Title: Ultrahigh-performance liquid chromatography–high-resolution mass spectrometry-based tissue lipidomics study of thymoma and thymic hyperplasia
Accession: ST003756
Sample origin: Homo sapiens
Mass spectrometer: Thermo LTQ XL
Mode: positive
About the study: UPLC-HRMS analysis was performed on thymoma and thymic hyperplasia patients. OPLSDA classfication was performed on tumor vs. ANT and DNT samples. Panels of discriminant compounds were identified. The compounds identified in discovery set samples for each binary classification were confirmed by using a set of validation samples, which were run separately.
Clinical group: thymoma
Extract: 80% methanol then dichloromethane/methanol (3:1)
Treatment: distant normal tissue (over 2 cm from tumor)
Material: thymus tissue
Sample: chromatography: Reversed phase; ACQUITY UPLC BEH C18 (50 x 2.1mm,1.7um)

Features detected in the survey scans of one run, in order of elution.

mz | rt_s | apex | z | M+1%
907.349 | 913 | 8.1e3 | 1 | 77
226.568 | 913 | 7.2e3 | - | -
226.818 | 913 | 5.9e3 | - | -
957.265 | 914 | 4.0e4 | 1 | 78
907.306 | 914 | 2.3e4 | 1 | 71
196.799 | 914 | 1.4e4 | - | -
909.213 | 914 | 1.3e4 | - | -
834.676 | 914 | 1.2e4 | 1 | 55
857.752 | 914 | 1.1e4 | 1 | 74
896.710 | 914 | 8.8e3 | - | -
768.669 | 914 | 8.0e3 | - | -
429.288 | 914 | 5.7e3 | - | -
734.642 | 915 | 2.7e4 | 1 | 45
650.643 | 915 | 2.5e4 | 1 | 47
794.684 | 915 | 2.2e4 | - | -
367.334 | 915 | 1.7e4 | 1 | 25
710.642 | 916 | 5.3e4 | 1 | 48
620.631 | 916 | 3.6e4 | 1 | 34
596.595 | 916 | 3.0e4 | 1 | 41
665.689 | 916 | 1.2e4 | - | -
196.797 | 916 | 1.0e4 | - | -
822.715 | 916 | 9.7e3 | 1 | 54
706.610 | 916 | 8.1e3 | - | -
560.574 | 917 | 8.2e3 | - | -
732.626 | 917 | 6.0e3 | - | -
708.626 | 918 | 4.5e4 | 1 | 44
250.955 | 919 | 4.6e4 | - | -
817.712 | 919 | 3.3e4 | 1 | 46
663.568 | 919 | 2.4e4 | 1 | 50
904.757 | 919 | 1.8e4 | 1 | 66
715.584 | 919 | 1.3e4 | 1 | 48
874.650 | 919 | 1.2e4 | 1 | 57
662.642 | 919 | 1.2e4 | 1 | 50
906.729 | 919 | 1.1e4 | 1 | 68
696.611 | 919 | 6.0e3 | 1 | 54
830.697 | 920 | 5.6e4 | 1 | 44
932.788 | 920 | 3.9e4 | 1 | 62
958.803 | 920 | 2.9e4 | 1 | 51
724.641 | 920 | 9.1e3 | - | -
829.712 | 921 | 3.5e4 | - | -
856.711 | 921 | 1.6e4 | 1 | 62
813.681 | 921 | 1.3e4 | - | -
930.771 | 922 | 1.8e4 | 1 | 62
681.684 | 922 | 1.1e4 | 1 | 54
880.712 | 923 | 3.3e4 | 1 | 50
804.680 | 923 | 1.2e4 | 1 | 50
668.652 | 923 | 6.9e3 | 1 | 52
760.642 | 924 | 1.5e4 | 1 | 49
134.986 | 924 | 9.8e3 | - | -
695.536 | 924 | 8.0e3 | 1 | 40
668.615 | 924 | 7.8e3 | 1 | 54
607.561 | 924 | 6.2e3 | 1 | 45
624.626 | 925 | 2.3e4 | - | -
888.761 | 925 | 2.0e4 | - | -
647.555 | 925 | 1.9e4 | 1 | 31
732.828 | 925 | 7.0e3 | 1 | 47
942.808 | 926 | 2.4e4 | 1 | 72
914.777 | 926 | 2.4e4 | 1 | 68
886.746 | 926 | 7.7e3 | 1 | 63
718.595 | 926 | 6.0e3 | 1 | 37
660.662 | 927 | 1.6e4 | 1 | 35
712.642 | 928 | 3.4e4 | - | -
736.657 | 928 | 1.7e4 | 1 | 45
684.611 | 929 | 4.0e4 | 1 | 35
383.329 | 929 | 1.3e4 | - | -
653.689 | 929 | 1.0e4 | - | -
840.684 | 929 | 7.3e3 | 1 | 55
812.651 | 929 | 6.4e3 | 1 | 73
145.169 | 930 | 6.3e4 | - | -
608.632 | 930 | 5.2e4 | 1 | 31
874.321 | 930 | 2.0e4 | 1 | 67
872.706 | 930 | 1.0e4 | 1 | 49
898.722 | 930 | 5.7e3 | - | -
940.793 | 931 | 1.2e4 | 1 | 79
912.761 | 931 | 8.8e3 | 1 | 63
764.673 | 932 | 3.7e4 | 1 | 34
738.658 | 932 | 3.3e4 | 1 | 42
710.627 | 932 | 2.4e4 | 1 | 43
774.657 | 932 | 5.6e3 | - | -
736.643 | 933 | 2.4e4 | 1 | 55
676.657 | 933 | 1.3e4 | 1 | 68
862.746 | 933 | 9.0e3 | - | -
981.317 | 934 | 2.2e4 | 1 | 78
1031.285 | 935 | 2.7e4 | 1 | 78
112.036 | 935 | 2.4e4 | - | -
112.147 | 935 | 2.4e4 | - | -
112.258 | 935 | 2.0e4 | - | -
981.228 | 935 | 1.6e4 | 1 | 84
1022.299 | 935 | 9.8e3 | 1 | 96
1036.338 | 935 | 8.1e3 | 1 | 99
982.200 | 935 | 5.8e3 | - | -
632.630 | 936 | 1.4e4 | 1 | 39
196.801 | 936 | 1.3e4 | - | -
1021.299 | 936 | 8.9e3 | - | -
198.688 | 936 | 7.5e3 | - | -
744.651 | 937 | 3.5e4 | 1 | 42
699.593 | 937 | 3.1e4 | 1 | 45
906.773 | 937 | 2.9e4 | 1 | 62
843.726 | 937 | 1.6e4 | 1 | 47
791.692 | 937 | 1.1e4 | - | -
672.624 | 937 | 8.2e3 | 1 | 54
863.749 | 937 | 6.9e3 | - | -
934.805 | 938 | 4.5e4 | 1 | 58
788.673 | 938 | 2.1e4 | 1 | 51
889.765 | 938 | 1.2e4 | - | -
864.762 | 938 | 1.1e4 | - | -
960.820 | 939 | 2.6e4 | 1 | 62
762.658 | 939 | 1.8e4 | 1 | 49
817.709 | 939 | 8.8e3 | 1 | 25
824.731 | 939 | 8.0e3 | - | -
198.692 | 939 | 6.0e3 | - | -
639.673 | 939 | 5.7e3 | - | -
560.574 | 940 | 2.2e4 | 1 | 37
534.558 | 940 | 9.6e3 | 1 | 49
830.660 | 940 | 9.5e3 | 1 | 39
665.689 | 940 | 8.0e3 | - | -
268.299 | 940 | 7.3e3 | - | -
117.138 | 941 | 2.0e4 | - | -
814.688 | 941 | 1.8e4 | - | -
698.626 | 941 | 6.5e3 | - | -
842.720 | 942 | 1.3e4 | - | -
151.061 | 942 | 6.8e3 | - | -
918.810 | 943 | 4.7e4 | 1 | 54
790.689 | 943 | 2.2e4 | - | -
724.642 | 943 | 1.2e4 | 1 | 44
114.065 | 943 | 8.2e3 | - | -
143.154 | 943 | 8.2e3 | - | -
760.859 | 943 | 6.0e3 | 1 | 51
916.794 | 944 | 5.0e4 | 1 | 51
890.778 | 944 | 3.4e4 | 1 | 56
103.130 | 944 | 3.1e4 | - | -
944.825 | 944 | 2.6e4 | 1 | 59
137.045 | 944 | 1.6e4 | - | -
966.807 | 944 | 1.1e4 | 1 | 33
256.175 | 944 | 5.8e3 | - | -
130.158 | 945 | 2.3e4 | - | -
125.107 | 945 | 1.8e4 | - | -
144.101 | 945 | 1.4e4 | - | -
965.800 | 945 | 9.4e3 | - | -
750.657 | 946 | 1.6e4 | 1 | 48
652.658 | 946 | 7.6e3 | - | -
743.616 | 946 | 6.2e3 | 1 | 47
840.704 | 948 | 8.0e3 | - | -
664.657 | 949 | 8.7e3 | - | -
866.720 | 949 | 8.3e3 | 1 | 59
113.070 | 949 | 7.2e3 | - | -
892.736 | 950 | 3.8e4 | 1 | 43
920.767 | 950 | 3.2e4 | 1 | 54
102.369 | 950 | 1.5e4 | - | -
100.111 | 950 | 1.4e4 | - | -
102.480 | 950 | 8.6e3 | - | -
948.340 | 951 | 2.7e4 | 1 | 85
802.689 | 952 | 8.3e3 | 1 | 53
777.677 | 952 | 5.6e3 | - | -
120.372 | 953 | 1.4e4 | - | -
120.260 | 953 | 1.4e4 | - | -
196.804 | 953 | 1.0e4 | - | -
894.808 | 953 | 8.7e3 | - | -
1095.319 | 953 | 6.5e3 | 1 | 99
117.479 | 954 | 7.7e4 | - | -
712.643 | 954 | 4.0e4 | 1 | 43
1105.303 | 954 | 1.5e4 | 1 | 92
1055.244 | 954 | 1.2e4 | 1 | 91
1056.260 | 954 | 1.2e4 | - | -
196.806 | 954 | 9.1e3 | - | -
1110.356 | 954 | 7.1e3 | 1 | 108
866.778 | 954 | 6.9e3 | 1 | 70
908.788 | 955 | 1.2e4 | 1 | 52
776.674 | 955 | 9.8e3 | - | -
738.659 | 956 | 6.6e4 | 1 | 37
636.663 | 956 | 2.9e4 | 1 | 50
936.820 | 956 | 1.5e4 | 1 | 50
946.840 | 956 | 1.2e4 | 1 | 60
962.834 | 956 | 7.7e3 | - | -
681.720 | 956 | 7.5e3 | 1 | 49
836.730 | 956 | 7.3e3 | 1 | 52
850.746 | 956 | 6.0e3 | - | -
766.690 | 957 | 6.1e4 | 1 | 54
921.828 | 957 | 1.0e4 | 1 | 44
865.765 | 957 | 7.6e3 | - | -
138.054 | 960 | 1.3e4 | - | -
963.838 | 960 | 5.7e3 | - | -
324.216 | 961 | 6.5e4 | 1 | 16
116.070 | 961 | 3.0e4 | - | -
918.751 | 961 | 2.5e4 | 1 | 59
171.185 | 961 | 6.3e3 | - | -
892.794 | 962 | 2.3e4 | 1 | 62
920.825 | 962 | 2.0e4 | - | -
948.787 | 962 | 8.5e3 | 1 | 36
187.126 | 962 | 6.1e3 | - | -
136.061 | 963 | 8.1e3 | - | -
1061.824 | 963 | 7.8e3 | 1 | 80
727.661 | 963 | 5.8e3 | - | -
967.817 | 964 | 1.4e4 | 1 | 64
678.673 | 964 | 7.5e3 | 1 | 46
941.802 | 965 | 4.2e4 | 1 | 56
726.658 | 967 | 1.3e4 | - | -
752.674 | 968 | 4.4e4 | - | -
102.645 | 968 | 1.5e4 | - | -
102.533 | 969 | 2.7e4 | - | -
